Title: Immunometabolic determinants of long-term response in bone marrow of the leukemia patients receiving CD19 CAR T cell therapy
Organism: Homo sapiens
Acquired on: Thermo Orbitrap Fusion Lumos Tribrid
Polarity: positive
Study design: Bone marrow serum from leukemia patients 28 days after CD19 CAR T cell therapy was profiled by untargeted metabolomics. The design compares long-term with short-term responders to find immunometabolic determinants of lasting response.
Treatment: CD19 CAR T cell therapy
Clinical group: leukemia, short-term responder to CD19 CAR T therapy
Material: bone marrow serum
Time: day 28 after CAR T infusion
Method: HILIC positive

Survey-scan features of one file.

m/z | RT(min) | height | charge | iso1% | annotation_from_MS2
264.1595 | 8.80 | 9.1e6 | 1 | 16 | C15H22NO3+
189.0871 | 8.82 | 3.8e6 | 1 | 8 | C7H13N2O4+
199.0012 | 8.88 | 3.3e6 | 1 | 7 |
286.1011 | 8.90 | 3.9e6 | 1 | 9 |
246.1086 | 8.90 | 3.2e6 | 1 | 9 |
264.1192 | 8.90 | 3.1e6 | 1 | 9 |
262.1287 | 8.91 | 4.0e6 | 1 | 12 | CAR 4:1;O2, C11H19NO6 [M+H]+
156.0767 | 8.94 | 4.4e7 | 1 | 6 | histidine, C6H9N3O2 [M+H]+
110.0712 | 8.94 | 9.5e6 | 1 | 7 | C5H8N3+
170.0924 | 8.94 | 7.6e6 | 1 | 9 | 1-Methyl-L-histidine, C7H11N3O2 [M+H]+
192.0243 | 8.94 | 4.0e6 | - | - |
175.0713 | 8.94 | 2.5e6 | 1 | 7 |
148.0604 | 8.95 | 1.3e8 | 1 | 6 | glutamic acid, C5H9NO4 [M+H]+
130.0498 | 8.95 | 2.8e7 | 1 | 5 |
203.1502 | 8.95 | 2.0e7 | 1 | 9 | C8H19N4O2+
84.0443 | 8.95 | 1.9e7 | 1 | 5 | C4H6NO+
102.0549 | 8.95 | 6.0e6 | 1 | 5 |
170.0423 | 8.95 | 3.4e6 | 1 | 5 |
111.0552 | 9.02 | 3.3e6 | - | - | C5H7N2O+
272.0176 | 9.02 | 2.7e6 | 1 | 9 |
176.0666 | 9.03 | 1.8e7 | 1 | 5 | Guanidinosuccinate, C5H9N3O4 [M+H]+
315.0801 | 9.03 | 2.6e6 | 1 | 10 | C10H16N2NaO8+
293.0981 | 9.04 | 1.1e7 | 1 | 9 | EDTA, C10H16N2O8 [M+H]+
355.0114 | 9.06 | 2.9e7 | 1 | 11 |
359.0070 | 9.06 | 1.1e7 | 1 | 9 |
443.9863 | 9.07 | 3.8e6 | 1 | 14 |
188.1394 | 9.09 | 6.5e6 | 1 | 9 | NIL, C8H17N3O2 [M+H]+
367.9912 | 9.12 | 2.8e6 | 1 | 13 |
174.1237 | 9.14 | 2.3e6 | 1 | 8 | NIO, C7H15N3O2 [M+H]+
276.1191 | 9.18 | 4.7e6 | - | - | C10H18N3O6+
363.0359 | 9.22 | 6.2e6 | 1 | 11 |
346.0096 | 9.24 | 2.6e8 | 1 | 13 |
344.0148 | 9.24 | 1.8e7 | 1 | 11 |
302.0198 | 9.25 | 3.1e7 | 1 | 10 |
349.0170 | 9.25 | 6.6e6 | 1 | 10 |
258.0298 | 9.25 | 3.0e6 | 1 | 7 |
175.1190 | 9.26 | 3.0e7 | 1 | 6 |
84.0807 | 9.27 | 3.9e6 | 1 | 14 | C5H10N+
130.0974 | 9.27 | 3.2e6 | 1 | 6 |
147.1128 | 9.29 | 4.9e7 | 1 | 7 |
130.0862 | 9.29 | 2.0e7 | 1 | 6 | C6H12NO2+
492.1148 | 9.29 | 7.3e6 | 1 | 17 |
102.0913 | 9.30 | 2.7e6 | 1 | 6 | C5H12NO+
293.0982 | 9.32 | 3.1e7 | 1 | 11 | EDTA, C10H16N2O8 [M+H]+
133.0971 | 9.33 | 1.1e7 | 1 | 6 |
116.0706 | 9.33 | 1.1e7 | 1 | 5 | C5H10NO2+
115.0866 | 9.34 | 3.1e6 | 1 | 5 | C5H11N2O+
315.0676 | 9.35 | 5.2e7 | 1 | 21 |
331.0450 | 9.37 | 1.6e7 | 1 | 10 |
298.0528 | 9.42 | 1.2e7 | 1 | 8 |
241.0312 | 9.43 | 3.5e7 | 1 | 6 | Cystine, C6H12N2O4S2 [M+H]+
166.0517 | 9.46 | 3.0e6 | - | - |
165.0509 | 9.50 | 2.7e7 | 1 | 2 |
124.0243 | 9.50 | 7.5e6 | 1 | 12 |
142.0349 | 9.50 | 6.3e6 | - | - |
184.0455 | 9.50 | 4.6e6 | 1 | 11 |
266.0361 | 9.50 | 2.3e6 | 1 | 28 |
98.9752 | 9.66 | 2.6e6 | - | - |
90.5258 | 9.71 | 3.3e6 | - | - |
282.0137 | 9.87 | 8.3e6 | - | - |
97.9914 | 9.91 | 3.3e6 | - | - |
90.5259 | 10.04 | 2.2e6 | - | - |
98.9753 | 10.16 | 1.1e7 | 1 | 3 |
90.5259 | 10.16 | 4.1e6 | - | - |
143.9948 | 10.16 | 3.5e6 | 1 | 5 |
154.0050 | 10.16 | 3.0e6 | - | - |
356.4724 | 10.16 | 2.6e6 | 2 | 28 |
140.0019 | 10.17 | 1.6e8 | 1 | 4 |
181.0286 | 10.17 | 8.1e7 | 1 | 6 |
297.9913 | 10.17 | 6.8e7 | 1 | 8 |
200.0231 | 10.17 | 3.1e7 | 1 | 7 |
256.9646 | 10.17 | 2.7e7 | 1 | 6 |
158.0125 | 10.17 | 2.7e7 | 1 | 4 |
414.9539 | 10.17 | 1.6e7 | 1 | 10 |
274.9753 | 10.17 | 8.3e6 | 1 | 8 |
97.9914 | 10.17 | 7.9e6 | - | - |
316.0018 | 10.17 | 6.4e6 | 1 | 8 |
158.9964 | 10.17 | 4.0e6 | 1 | 6 |
112.9784 | 10.17 | 3.7e6 | - | - |
455.9803 | 10.17 | 3.4e6 | 1 | 14 |
572.9427 | 10.17 | 3.2e6 | 1 | 17 |
301.9842 | 10.17 | 2.8e6 | 1 | 9 |
139.0181 | 10.17 | 2.7e6 | - | - |
199.0391 | 10.17 | 2.6e6 | 1 | 10 |
432.9643 | 10.17 | 2.5e6 | 1 | 13 |
316.9858 | 10.17 | 2.3e6 | - | - |
81.5206 | 10.19 | 2.2e6 | - | - |
338.9676 | 10.23 | 6.6e6 | - | - |
97.9914 | 10.29 | 4.6e6 | - | - |
180.9786 | 10.36 | 5.2e6 | - | - |
158.0125 | 10.70 | 3.2e6 | - | - |
158.0125 | 10.87 | 3.6e6 | - | - |
158.0125 | 10.93 | 3.7e6 | - | - |
158.0125 | 11.13 | 3.2e6 | - | - |
199.0013 | 11.30 | 2.5e6 | - | - |
235.1807 | 11.33 | 6.1e6 | 1 | 15 | C14H23N2O+
155.9743 | 11.52 | 2.9e6 | - | - |
195.1228 | 11.67 | 3.8e6 | - | - |
155.9743 | 11.77 | 2.3e6 | - | - |
